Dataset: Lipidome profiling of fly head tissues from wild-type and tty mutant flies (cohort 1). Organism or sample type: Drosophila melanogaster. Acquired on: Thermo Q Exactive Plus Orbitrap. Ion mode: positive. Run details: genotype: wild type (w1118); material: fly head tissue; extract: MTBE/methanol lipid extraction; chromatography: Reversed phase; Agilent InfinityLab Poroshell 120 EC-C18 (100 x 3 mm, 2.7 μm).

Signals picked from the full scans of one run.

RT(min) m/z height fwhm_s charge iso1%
10.21 676.264 3.1e5 11 - -
10.21 515.351 2.7e5 11 - -
10.21 581.243 1.1e5 12 - -
10.21 369.161 1.1e5 10 1 34
10.21 635.411 9.2e4 19 - -
10.21 646.320 6.1e4 9 - -
10.21 656.389 5.1e4 7 - -
10.21 307.263 5.0e4 8 - -
10.21 538.337 4.9e4 10 - -
10.22 852.354 2.6e5 17 1 58
10.22 562.374 8.9e4 12 1 36
10.22 658.313 7.8e4 8 - -
10.23 377.266 2.7e5 18 1 25
10.23 695.358 1.5e5 12 1 30
10.24 372.311 3.2e5 14 - -
10.24 537.333 1.4e5 12 - -
10.24 335.222 1.1e5 21 - -
10.25 309.276 3.1e5 10 1 22
10.25 376.342 1.2e5 15 - -
10.25 304.321 1.1e5 11 1 20
10.25 337.273 7.6e4 5 - -
10.25 385.288 6.2e4 9 - -
10.25 581.233 5.5e4 7 - -
10.25 427.389 6.7e4 10 1 38
10.26 408.368 1.4e5 16 - -
10.26 516.355 7.5e4 12 - -
10.26 525.161 6.9e4 4 - -
10.27 452.322 1.3e5 23 - -
10.27 431.343 7.6e4 14 - -
10.29 474.394 1.2e5 14 - -
10.30 505.473 1.9e5 15 - -
10.30 854.360 4.9e4 15 - -
10.31 892.562 5.1e4 6 - -
10.32 451.318 3.9e5 24 - -
10.32 516.441 2.0e5 14 - -
10.32 546.353 1.3e5 12 1 28
10.32 442.389 7.0e4 15 - -
10.32 669.332 7.0e4 12 1 42
10.32 412.329 2.0e5 22 - -
10.32 530.457 1.4e5 13 - -
10.32 506.476 6.3e4 20 - -
10.32 357.384 5.0e4 10 - -
10.34 383.331 1.5e5 16 1 29
10.35 499.340 4.3e5 12 1 32
10.35 311.164 1.1e5 11 - -
10.35 330.300 1.1e5 17 - -
10.35 517.445 7.4e4 13 - -
10.35 531.460 5.5e4 15 - -
10.35 375.310 5.3e4 13 - -
10.35 625.365 5.1e4 15 1 35
10.35 471.383 5.1e4 9 1 37
10.36 425.341 1.4e5 11 - -
10.36 467.292 7.7e4 17 1 35
10.36 564.463 5.7e4 12 1 39
10.38 336.326 9.0e4 15 1 26
10.38 522.416 6.1e4 12 - -
10.39 515.314 7.0e4 11 - -
10.40 399.326 5.4e4 16 1 41
10.41 305.248 1.2e5 15 - -
10.41 478.353 5.8e4 13 1 35
10.42 526.288 2.1e5 13 1 25
10.42 464.314 5.6e4 12 - -
10.43 445.331 4.0e5 13 1 29
10.43 648.424 8.2e4 14 1 42
10.43 394.345 7.5e4 12 1 30
10.44 326.305 7.5e4 14 - -
10.44 638.337 6.5e4 11 - -
10.44 494.173 4.9e4 12 - -
10.45 408.360 7.0e4 12 1 26
10.48 522.213 5.0e4 11 - -
10.50 474.322 5.5e4 11 - -
10.51 476.374 7.1e4 12 1 34
10.51 445.287 6.7e4 9 - -
10.51 332.280 6.6e4 13 - -
10.51 541.367 4.7e5 11 1 29
10.51 467.313 2.5e5 18 1 32
10.51 563.349 2.3e5 11 1 32
10.51 503.290 9.1e4 12 - -
10.52 411.304 9.7e4 11 1 35
10.52 708.416 6.8e4 13 - -
10.54 317.188 1.2e5 11 - -
10.56 643.293 5.6e4 13 - -
10.57 348.275 1.8e5 13 1 19
10.57 722.431 8.6e4 13 1 54
10.57 462.358 1.8e5 12 1 34
10.57 431.352 1.5e5 13 1 28
10.57 367.336 1.2e5 19 - -
10.57 508.340 1.0e5 12 1 33
10.57 329.190 7.5e4 11 1 32
10.58 304.261 3.3e5 16 - -
10.58 409.311 1.5e5 64 - -
10.58 378.324 6.8e4 12 - -
10.58 453.334 5.6e4 15 1 36
10.58 374.307 5.3e4 14 - -
10.58 678.471 5.2e4 17 - -
10.59 348.311 4.4e5 11 1 24
10.59 323.196 1.3e5 12 - -
10.59 628.195 7.0e4 11 1 48
10.59 369.240 6.4e4 12 - -
10.60 343.169 4.2e5 11 1 29
10.60 332.288 2.5e5 11 - -
10.60 350.241 5.4e4 11 - -
10.61 361.180 4.1e5 10 1 30
10.61 377.320 2.4e5 13 - -
10.61 444.319 1.7e5 11 1 15
10.61 383.162 1.0e5 11 - -
10.61 410.313 5.1e4 24 - -
10.62 399.136 8.9e4 10 - -
10.63 349.237 2.4e5 13 - -
10.63 309.164 9.9e4 10 1 32
10.63 331.169 7.4e4 11 - -
10.63 413.342 7.1e4 19 1 30
10.63 452.295 5.2e4 12 - -
10.64 305.265 7.0e4 16 - -
10.64 436.342 6.0e4 13 1 34
10.65 443.316 5.2e5 12 - -
10.65 339.290 2.2e5 17 - -
10.65 465.298 1.1e5 16 1 29
10.65 445.368 6.4e4 10 1 30
10.66 376.308 5.5e4 30 - -
10.67 314.305 8.5e4 17 1 22
10.69 303.290 1.9e5 13 1 23
10.69 320.316 8.6e4 13 - -
10.70 404.159 7.8e4 11 1 22
10.73 379.336 1.9e5 27 1 34
10.73 309.279 1.1e5 17 - -
10.73 554.382 5.7e4 15 - -
10.73 340.293 5.3e4 17 - -
10.74 358.332 6.1e4 22 1 24
10.75 357.300 4.9e5 18 1 24
10.75 427.321 4.8e5 27 1 32
10.75 386.326 2.1e5 12 1 24
10.75 381.371 2.0e5 12 1 25
10.75 637.427 5.9e4 18 1 27
10.76 380.285 8.9e4 18 - -
10.76 346.332 6.2e4 29 - -
10.76 367.357 5.4e4 16 - -
10.77 385.368 5.1e4 13 - -
10.79 374.327 3.4e5 12 1 22
10.79 517.473 3.4e5 29 1 37
10.79 364.344 2.3e5 12 - -
10.79 449.303 9.3e4 15 - -
10.80 636.424 1.6e5 17 - -
10.81 379.282 4.0e5 18 - -
10.82 326.306 1.5e5 11 1 20
10.82 368.425 1.0e5 13 - -
10.82 425.305 8.4e4 24 1 36
10.83 337.271 6.9e4 14 1 25
10.83 424.415 5.3e4 13 - -
10.85 367.282 5.8e4 16 - -
10.86 381.352 1.0e5 25 1 29
10.87 512.309 1.4e5 11 - -
10.88 539.349 2.4e5 11 1 31
10.88 346.295 5.9e4 24 - -
10.89 517.367 4.0e5 11 1 32
10.89 397.347 5.1e4 12 - -
10.91 327.326 1.1e5 16 1 24
10.91 387.304 9.9e4 12 - -
10.91 361.331 8.1e4 14 1 22
10.92 474.435 1.1e5 11 - -
10.92 828.466 5.0e4 20 - -
10.93 345.300 7.0e4 16 - -
10.94 487.447 2.1e5 11 1 37
10.94 424.283 7.2e4 10 - -
10.94 355.284 6.9e4 14 - -
10.95 323.295 1.5e5 16 - -
10.97 386.399 7.0e4 13 - -
11.00 378.358 6.9e4 18 - -
11.01 580.398 6.6e4 14 1 35
11.04 443.352 2.1e5 11 1 33
11.04 379.216 8.2e4 12 1 21
11.04 497.360 5.3e4 10 - -
11.05 325.212 4.2e5 12 - -
11.05 319.204 1.7e5 13 1 21
11.05 413.320 1.6e5 9 - -
11.05 533.505 1.4e5 15 1 39
11.05 337.167 9.0e4 10 - -
11.05 462.358 6.7e4 12 - -
11.05 319.195 5.4e4 11 - -
11.06 565.365 3.3e5 11 1 33
11.06 360.311 1.5e5 11 1 26
11.07 724.411 1.5e5 9 - -
11.07 395.389 6.7e4 13 1 35
11.07 363.253 5.3e4 18 - -
11.07 401.198 5.3e4 13 - -
11.08 425.342 1.1e5 11 - -
11.08 326.215 8.5e4 12 - -
11.08 323.256 5.3e4 11 - -
11.08 330.113 9.3e4 10 1 28
11.08 572.353 6.7e4 12 1 56
11.08 412.415 5.3e4 26 - -
11.08 512.395 5.2e4 9 - -
11.09 328.321 1.7e5 12 - -
11.09 343.284 1.1e5 12 1 22
11.09 465.298 9.9e4 12 1 21
11.09 605.452 7.8e4 9 1 38
11.09 416.337 5.3e4 11 - -
11.10 441.219 1.3e5 11 1 33
11.10 506.342 8.7e4 10 1 44
11.10 301.293 6.3e4 10 - -
